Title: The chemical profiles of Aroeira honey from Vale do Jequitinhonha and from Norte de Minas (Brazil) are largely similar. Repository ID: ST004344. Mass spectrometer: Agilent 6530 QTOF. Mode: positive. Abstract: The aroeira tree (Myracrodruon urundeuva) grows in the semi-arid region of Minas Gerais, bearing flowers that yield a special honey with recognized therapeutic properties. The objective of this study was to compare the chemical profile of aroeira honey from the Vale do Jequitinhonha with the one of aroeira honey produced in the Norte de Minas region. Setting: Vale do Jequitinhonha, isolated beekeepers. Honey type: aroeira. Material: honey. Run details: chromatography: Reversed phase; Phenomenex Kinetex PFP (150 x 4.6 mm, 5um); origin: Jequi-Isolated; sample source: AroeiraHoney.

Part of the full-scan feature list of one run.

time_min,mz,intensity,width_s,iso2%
2.75,291.040,2.9e3,18,-
2.75,264.073,2.0e3,6,-
2.75,199.019,2.0e3,18,-
2.75,252.957,1.6e3,16,-
2.75,265.052,1.5e3,13,-
2.75,364.093,1.5e3,16,-
2.75,435.018,1.4e3,9,-
2.75,337.108,1.4e3,12,-
2.75,374.167,1.4e3,13,-
2.75,589.129,1.3e3,15,-
2.76,291.118,1.9e3,8,-
2.76,301.053,1.5e3,7,-
2.76,183.024,1.5e3,9,-
2.76,255.073,1.4e3,7,-
2.76,140.963,1.3e3,12,-
2.76,309.052,1.3e3,5,-
2.76,263.562,1.3e3,9,-
2.76,257.054,1.1e3,10,-
2.76,141.008,1.0e3,6,-
2.76,185.006,9.5e2,4,-
2.76,264.581,9.3e2,6,-
2.77,229.029,2.0e3,16,-
2.77,282.075,1.9e3,10,-
2.77,171.025,1.7e3,5,-
2.77,102.128,1.1e3,14,-
2.77,293.140,1.0e3,3,-
2.77,170.035,1.0e3,8,-
2.78,433.020,2.8e3,23,-
2.78,279.042,1.8e3,5,-
2.78,581.097,1.3e3,9,-
2.78,441.091,1.1e3,9,-
2.79,310.148,3.3e3,11,-
2.79,641.101,1.9e3,17,-
2.79,101.008,1.8e3,10,-
2.79,110.013,1.5e3,10,-
2.79,207.029,1.5e3,18,-
2.79,243.103,1.4e3,6,-
2.79,396.118,1.2e3,4,-
2.79,156.076,1.0e3,7,-
2.79,279.004,1.0e3,3,-
2.80,112.051,3.2e3,6,-
2.80,310.144,3.0e3,6,-
2.80,112.076,2.0e3,12,-
2.80,136.048,1.7e3,5,-
2.80,204.085,1.7e3,5,-
2.80,585.116,1.3e3,15,-
2.80,277.090,1.3e3,16,-
2.80,131.017,1.2e3,10,-
2.80,280.997,1.1e3,10,-
2.80,231.020,9.5e2,4,-
2.81,189.010,3.1e3,9,-
2.81,307.061,2.8e3,15,-
2.81,337.112,1.5e3,7,-
2.81,274.132,1.4e3,5,-
2.81,283.039,1.3e3,9,-
2.81,114.058,1.3e3,5,-
2.81,599.114,9.2e2,5,-
2.81,206.045,2.7e3,7,-
2.81,125.022,2.3e3,8,-
2.81,173.026,2.3e3,9,-
2.81,140.987,1.9e3,27,-
2.81,205.030,1.8e3,14,-
2.81,465.065,1.7e3,7,-
2.81,441.181,1.7e3,12,-
2.81,325.070,1.2e3,8,-
2.81,217.027,1.2e3,5,-
2.81,300.977,1.0e3,3,-
2.81,187.973,9.5e2,5,-
2.82,277.052,2.5e3,6,-
2.82,167.026,2.2e3,11,-
2.82,525.151,1.6e3,3,-
2.82,128.986,1.6e3,11,-
2.82,230.102,1.4e3,8,-
2.82,273.065,1.4e3,3,-
2.82,325.024,1.3e3,6,-
2.82,156.958,1.2e3,7,-
2.82,423.070,1.1e3,11,-
2.82,132.102,1.1e3,19,-
2.82,399.081,1.0e3,15,-
2.82,739.168,1.0e3,5,-
2.82,379.030,1.0e3,8,-
2.83,139.039,2.9e3,5,-
2.83,319.101,2.9e3,19,-
2.83,114.997,2.0e3,19,-
2.83,415.103,2.0e3,6,-
2.83,397.097,1.7e3,4,-
2.83,264.997,1.6e3,6,-
2.83,133.051,1.3e3,6,-
2.83,204.981,1.0e3,4,-
2.83,176.034,9.9e2,3,-
2.84,152.986,2.8e3,29,-
2.84,146.023,2.4e3,18,-
2.84,279.040,2.0e3,21,-
2.84,171.022,1.8e3,10,-
2.84,295.061,1.8e3,8,-
2.84,186.078,1.1e3,3,-
2.84,287.073,1.1e3,7,-
2.84,453.028,9.5e2,16,-
2.85,124.991,3.0e3,19,-
2.85,110.047,2.8e3,11,-
2.85,175.020,1.6e3,11,-
2.85,168.959,1.2e3,11,-
2.85,274.128,1.1e3,5,-
2.85,527.076,1.0e3,3,-
2.85,140.067,9.8e2,5,-
2.86,130.992,2.8e3,21,-
2.86,110.071,2.3e3,16,-
2.86,305.084,2.2e3,10,-
2.86,124.040,2.1e3,10,-
2.86,342.139,1.7e3,10,-
2.86,390.139,1.6e3,9,-
2.86,174.042,1.2e3,7,-
2.86,411.095,1.1e3,7,-
2.86,436.062,9.9e2,7,-
2.86,408.109,9.3e2,5,-
2.86,159.023,2.0e3,22,-
2.86,383.076,1.7e3,8,-
2.86,234.150,1.5e3,6,-
2.86,302.086,1.4e3,9,-
2.86,109.065,1.2e3,4,-
2.86,215.018,1.1e3,5,-
2.86,183.052,1.1e3,4,-
2.86,114.968,9.7e2,16,-
2.87,122.096,2.5e3,3,-
2.87,393.100,1.5e3,17,-
2.87,387.096,1.1e3,3,-
2.88,541.174,2.9e3,17,-
2.88,422.167,2.7e3,14,-
2.88,236.150,2.4e3,8,-
2.88,301.016,1.8e3,25,-
2.88,171.023,1.3e3,10,-
2.88,319.061,1.3e3,15,-
2.88,254.995,1.2e3,10,-
2.88,102.998,1.1e3,25,-
2.88,513.031,1.0e3,17,-
2.88,129.056,9.3e2,10,-
2.89,597.110,2.6e3,19,-
2.89,277.050,2.4e3,9,-
2.89,495.020,2.4e3,21,-
2.89,437.056,2.2e3,24,-
2.89,301.049,1.6e3,13,-
2.89,188.092,1.4e3,12,-
2.89,333.079,1.2e3,4,-
2.89,221.021,1.0e3,6,-
2.89,113.965,1.0e3,10,-
2.90,142.087,1.8e3,9,-
2.90,241.070,1.0e3,4,-
2.91,247.079,3.0e3,6,-
2.91,212.055,2.0e3,5,-
2.91,205.064,1.9e3,18,-
2.91,427.076,1.9e3,30,-
2.91,126.057,1.8e3,4,-
2.91,161.025,1.7e3,5,-
2.91,463.070,1.7e3,18,-
2.91,144.022,1.3e3,11,-
2.91,325.071,1.1e3,4,-
2.91,313.102,1.0e3,9,-
2.92,451.031,1.8e3,20,-
2.92,437.123,1.6e3,6,-
2.92,289.001,1.4e3,11,-
2.92,175.018,1.2e3,7,-
2.92,101.023,9.8e2,3,-
2.92,581.092,9.6e2,9,-
2.92,273.031,9.4e2,4,-
2.92,332.967,2.4e3,28,-
2.92,143.082,1.9e3,8,-
2.92,198.113,1.7e3,14,-
2.92,176.968,1.6e3,15,-
2.92,182.965,1.2e3,15,-
2.92,305.133,9.5e2,5,-
2.93,111.045,1.8e3,5,-
2.93,142.995,1.2e3,7,-
2.93,311.146,9.8e2,5,-
2.94,280.139,3.4e3,6,-
2.94,126.970,1.9e3,29,-
2.94,129.013,1.3e3,9,-
2.94,183.025,1.2e3,3,-
2.94,174.990,1.1e3,10,-
2.94,321.053,1.0e3,5,-
2.94,174.046,9.4e2,4,-
2.95,120.056,3.2e3,8,-
2.95,409.133,2.0e3,8,-
2.95,322.150,1.6e3,5,-
2.95,233.136,9.8e2,13,-
2.96,126.092,3.4e3,9,-
2.96,296.125,2.8e3,11,-
2.96,417.049,2.2e3,18,-
2.96,272.965,1.9e3,26,-
2.96,180.067,1.4e3,6,-
2.96,166.085,1.4e3,6,-
2.96,259.083,1.3e3,9,-
2.97,497.058,3.4e3,22,-
2.97,479.047,2.8e3,26,-
2.97,599.108,1.1e3,19,-
2.97,231.019,1.0e3,8,-
2.97,348.128,1.2e3,7,-
2.97,149.062,1.1e3,4,-
2.97,113.000,1.1e3,5,-
2.97,215.011,1.0e3,3,-
2.98,305.081,1.9e3,4,-
2.98,122.058,9.7e2,4,-
2.99,126.055,2.3e3,7,-
2.99,305.085,1.9e3,7,-
2.99,223.063,9.3e2,7,-
3.00,176.970,1.5e3,7,-
3.00,288.113,1.3e3,6,-
3.00,437.126,1.0e3,11,-
3.01,460.201,2.2e3,5,-
3.01,180.975,1.9e3,19,-
3.01,144.981,1.5e3,25,-
3.01,252.958,1.4e3,9,-
3.01,254.996,1.3e3,7,-
3.01,337.107,1.2e3,10,-
3.01,243.016,1.2e3,9,-
3.01,179.070,1.0e3,11,-
3.02,622.256,1.6e3,4,-
3.02,196.953,1.4e3,7,-
3.02,415.076,1.1e3,13,-
3.02,150.076,9.8e2,6,-
3.02,317.086,3.4e3,7,-
3.02,234.147,1.9e3,10,-
3.02,301.017,1.8e3,4,-
3.02,167.029,1.6e3,4,-
3.02,418.134,1.3e3,7,-
3.02,142.993,1.0e3,10,-
3.02,202.109,9.6e2,11,-
3.02,351.067,9.5e2,9,-
3.02,111.979,9.4e2,7,-
3.03,294.111,9.8e2,6,-
3.04,122.097,2.3e3,5,-
3.04,144.067,2.1e3,6,-
3.04,459.122,1.6e3,7,-
3.04,104.009,1.5e3,17,-
3.05,302.143,3.0e3,4,-
3.05,311.142,1.4e3,4,-
3.05,283.040,9.9e2,6,-
3.05,419.313,9.6e2,6,-
3.05,204.088,9.4e2,5,-
3.06,172.097,3.0e3,6,-
3.06,302.086,2.1e3,5,-
3.06,234.092,1.1e3,15,-
3.06,109.944,1.0e3,6,-
3.06,182.967,1.0e3,8,-
3.06,107.068,1.0e3,4,-
3.06,205.026,1.0e3,5,-
3.07,132.102,1.5e3,8,-
3.07,511.162,1.1e3,13,-
3.08,146.084,2.8e3,6,-
3.08,212.925,1.7e3,25,-
3.08,322.150,1.3e3,7,-
3.08,332.133,1.2e3,10,-
3.08,383.079,1.1e3,14,-
3.08,200.046,2.1e3,5,-
3.08,112.076,1.3e3,4,-
3.08,110.010,1.0e3,14,-
3.08,168.955,9.5e2,11,-
3.09,265.024,3.4e3,28,-
3.09,254.993,1.4e3,5,-
3.09,279.038,1.2e3,3,-
3.09,277.049,1.1e3,5,-
3.10,314.084,1.9e3,5,-
3.10,196.953,1.3e3,12,-
3.10,386.181,1.1e3,9,-
3.11,407.117,3.4e3,7,-
3.11,282.144,1.3e3,12,-
3.11,109.051,1.1e3,4,-
3.11,156.102,1.1e3,9,-
3.11,348.099,1.1e3,8,-
3.11,161.096,9.3e2,8,-
3.12,393.101,3.3e3,5,-
3.12,244.942,2.1e3,32,-
3.12,298.115,1.9e3,6,-
3.12,437.128,1.2e3,7,-
3.12,174.112,1.2e3,3,-
3.13,198.114,2.4e3,4,-
3.13,130.993,1.8e3,13,-
3.13,176.966,1.5e3,10,-
3.13,140.959,1.5e3,24,-
3.13,131.089,1.2e3,7,-
3.13,207.027,1.1e3,5,-
3.13,114.092,1.1e3,15,-
3.13,141.958,9.8e2,17,-
3.13,223.065,9.3e2,2,-
3.14,100.933,1.6e3,5,-
3.14,207.032,1.2e3,55,-
3.14,205.066,1.1e3,20,-
3.14,264.996,9.4e2,6,-
3.16,109.944,2.0e3,3,-
3.16,102.129,1.1e3,13,-
3.16,441.802,1.0e3,28,-
3.16,437.059,9.7e2,9,-
3.17,198.112,2.4e3,7,-
3.17,122.097,2.2e3,4,-
3.17,234.989,1.4e3,12,-
3.17,105.032,1.2e3,5,-
3.17,288.109,1.0e3,10,-
3.17,280.092,1.0e3,5,-
3.18,161.067,3.3e3,9,-
3.18,121.029,2.3e3,9,-
3.18,246.130,1.1e3,4,-
3.18,353.303,9.6e2,12,-
3.19,114.066,2.0e3,18,-
3.19,393.298,1.7e3,27,-
3.19,303.121,1.7e3,4,-
3.19,219.047,1.6e3,11,-
3.19,297.240,1.5e3,8,-
3.19,329.172,1.4e3,16,-
3.19,160.097,1.3e3,7,-
3.19,272.966,1.2e3,7,-
3.19,203.103,1.2e3,3,-
3.19,235.138,1.1e3,8,-
3.19,479.178,1.4e3,3,-
3.19,137.965,9.4e2,14,-
3.19,116.930,9.3e2,13,-
3.20,479.171,1.3e3,7,-
3.20,102.092,1.1e3,8,-
3.21,150.112,1.4e3,45,-
3.21,142.946,1.3e3,22,-
3.21,182.965,1.3e3,6,-
3.21,361.115,1.2e3,4,-
3.22,162.074,2.2e3,5,-
3.22,305.124,1.2e3,5,-
3.22,110.956,1.0e3,4,-
3.23,111.046,1.9e3,5,-
3.23,309.124,1.5e3,8,-
3.23,167.034,1.3e3,15,-
3.23,394.173,1.1e3,3,-
3.23,291.117,1.0e3,7,-
3.24,297.242,1.3e3,10,-
3.24,196.955,1.2e3,5,-
3.24,126.056,9.7e2,4,-
3.25,140.985,1.6e3,10,-
3.26,258.110,1.4e3,10,-
3.26,189.010,1.4e3,6,-
3.26,246.134,1.3e3,11,-
3.26,359.093,1.1e3,4,-
3.27,114.997,1.3e3,5,-
3.28,497.148,1.1e3,6,-
3.29,196.951,1.6e3,5,-
3.29,233.135,1.2e3,5,-
3.29,272.065,1.5e3,5,-
3.29,100.957,1.1e3,18,-
3.29,113.001,1.1e3,8,-
3.29,275.071,1.1e3,7,-
3.29,128.986,1.0e3,11,-
3.30,234.141,2.4e3,5,-
3.30,393.102,1.9e3,4,-
3.30,278.124,1.1e3,5,-
3.30,311.139,1.0e3,16,-
3.31,367.112,2.3e3,14,-
3.32,259.081,2.7e3,5,-
3.32,107.068,1.1e3,7,-
3.33,142.087,1.9e3,4,-
3.33,254.995,1.5e3,10,-
3.33,321.118,1.1e3,3,-
3.34,217.068,1.3e3,5,-
3.34,216.977,1.3e3,8,-
3.34,106.973,1.2e3,11,-
3.34,273.109,9.6e2,7,-
3.35,210.076,2.0e3,7,-
3.35,329.172,1.4e3,12,-
3.35,250.085,9.6e2,15,-
3.35,252.959,1.2e3,7,-
3.35,218.931,1.2e3,21,-
3.35,140.985,1.1e3,5,-
3.35,255.269,1.0e3,9,-
3.36,130.087,3.1e3,4,-
3.36,333.116,1.3e3,5,-
3.36,174.971,1.0e3,7,-
3.36,156.076,9.4e2,5,-
3.37,464.140,3.6e3,4,-
3.37,424.182,3.5e3,4,-
3.37,274.130,3.1e3,4,-
3.37,344.134,2.7e3,3,-
3.37,218.139,2.2e3,3,-
3.37,305.119,1.9e3,4,-
3.37,361.107,1.7e3,5,-
3.37,292.141,1.7e3,6,-
3.37,349.108,1.5e3,4,-
3.37,451.142,1.5e3,4,-
3.37,422.161,1.5e3,3,-
3.37,317.087,1.2e3,7,-
3.37,396.140,1.2e3,4,-
3.37,112.956,1.2e3,32,-
3.37,296.117,1.2e3,6,-
3.37,198.076,1.0e3,3,-
3.37,506.188,1.0e3,2,-
3.37,479.136,1.0e3,5,-
3.38,405.127,3.1e3,2,-
3.38,331.104,2.8e3,3,-
3.38,276.092,2.8e3,4,-
3.38,192.068,2.6e3,3,-
3.38,509.147,2.5e3,3,-
3.38,142.050,2.4e3,3,-
3.38,317.118,2.4e3,2,-
3.38,382.148,2.2e3,67,-
3.38,107.050,1.9e3,3,-
3.38,525.143,1.5e3,2,-
3.38,128.108,1.4e3,5,-
3.38,164.071,1.4e3,2,-
